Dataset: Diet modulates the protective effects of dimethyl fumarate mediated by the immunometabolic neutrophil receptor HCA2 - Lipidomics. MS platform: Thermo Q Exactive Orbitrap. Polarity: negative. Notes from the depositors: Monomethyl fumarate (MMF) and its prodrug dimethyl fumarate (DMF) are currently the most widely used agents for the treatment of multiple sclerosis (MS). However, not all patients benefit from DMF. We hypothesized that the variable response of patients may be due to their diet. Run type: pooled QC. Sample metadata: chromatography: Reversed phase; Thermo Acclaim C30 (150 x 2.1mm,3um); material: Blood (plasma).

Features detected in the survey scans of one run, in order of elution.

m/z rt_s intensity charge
1715.1108 515 2.2e5 -
764.5524 515 1.5e5 -
1012.5514 519 6.0e5 -
818.5172 519 4.2e5 -
771.5185 519 2.0e5 -
1582.0936 521 6.6e5 -
557.4574 525 5.9e5 -
659.5135 525 5.5e5 -
1424.8266 525 4.6e5 -
962.5354 528 7.0e5 1
2407.6493 528 4.5e5 1
1604.0877 528 3.3e5 -
2365.6745 532 8.2e5 1
1622.1346 532 7.5e5 -
1744.0941 532 5.3e5 1
746.5131 532 4.9e5 -
1600.0926 532 3.7e5 -
1556.1492 532 3.7e5 -
908.5633 532 3.4e5 -
2526.6514 532 3.3e5 -
1598.0957 532 3.2e5 -
303.2324 532 2.8e5 -
819.5309 532 2.6e5 -
2404.6820 532 2.4e5 -
629.5141 536 8.2e5 -
972.4906 536 4.9e5 -
675.5183 536 4.1e5 -
2308.6681 536 2.9e5 -
1591.0945 536 2.6e5 -
2380.6576 536 2.5e5 -
1412.0739 536 2.4e5 -
847.5341 539 5.7e5 -
1653.1088 543 8.2e5 -
2435.6696 543 6.6e5 1
2410.6546 543 4.7e5 -
1604.1442 546 5.7e5 -
2331.6862 546 4.7e5 1
884.5654 546 4.7e5 -
279.2326 546 4.6e5 -
1617.0982 546 4.2e5 1
438.0976 546 3.0e5 -
257.6290 546 2.7e5 -
2375.6471 546 2.3e5 1
2335.6724 546 2.2e5 -
948.4925 549 6.5e5 1
794.5328 549 6.2e5 -
689.5611 549 6.2e5 1
2723.9588 549 4.7e5 -
260.4147 549 1.8e5 -
848.5447 553 6.3e5 -
293.1756 553 4.7e5 -
260.5268 553 2.3e5 -
2454.6613 553 2.1e5 -
2395.7120 557 7.8e5 1
872.6022 557 5.9e5 1
818.5432 557 4.6e5 -
2280.6394 557 3.7e5 -
808.5414 557 2.4e5 -
1577.1078 557 2.3e5 -
876.5768 561 8.1e5 -
1619.1049 561 5.9e5 -
1748.1253 561 5.4e5 1
2464.7073 561 4.9e5 1
2506.6835 561 4.0e5 -
1697.1007 561 4.0e5 -
2479.6575 561 2.8e5 1
845.5685 561 2.4e5 -
2377.6611 561 2.1e5 -
2462.6929 561 2.0e5 -
1722.1105 564 7.6e5 1
361.1631 564 4.9e5 -
849.5489 564 3.1e5 -
860.5808 564 2.5e5 -
1592.0788 564 1.6e5 -
834.5272 568 5.0e5 -
701.5604 568 2.7e5 -
895.5496 568 2.0e5 -
1599.1404 568 1.6e5 -
748.5701 568 1.3e5 -
933.5795 572 7.0e5 1
1623.1479 572 6.1e5 1
2364.7436 572 4.9e5 -
988.5528 572 4.4e5 1
1580.1711 572 3.3e5 -
1717.1529 572 2.6e5 -
1648.1515 572 2.1e5 -
841.6304 575 4.1e5 -
787.5761 575 3.9e5 -
853.6655 575 3.4e5 -
896.6017 575 2.8e5 -
1728.1371 575 2.5e5 -
2419.7108 575 2.5e5 -
2512.6948 575 1.8e5 1
2555.6755 578 7.8e5 1
1704.1419 578 7.5e5 1
730.5412 578 6.6e5 1
911.5634 578 6.1e5 -
2547.6832 578 6.0e5 1
343.9948 578 5.5e5 -
2451.6795 578 4.5e5 1
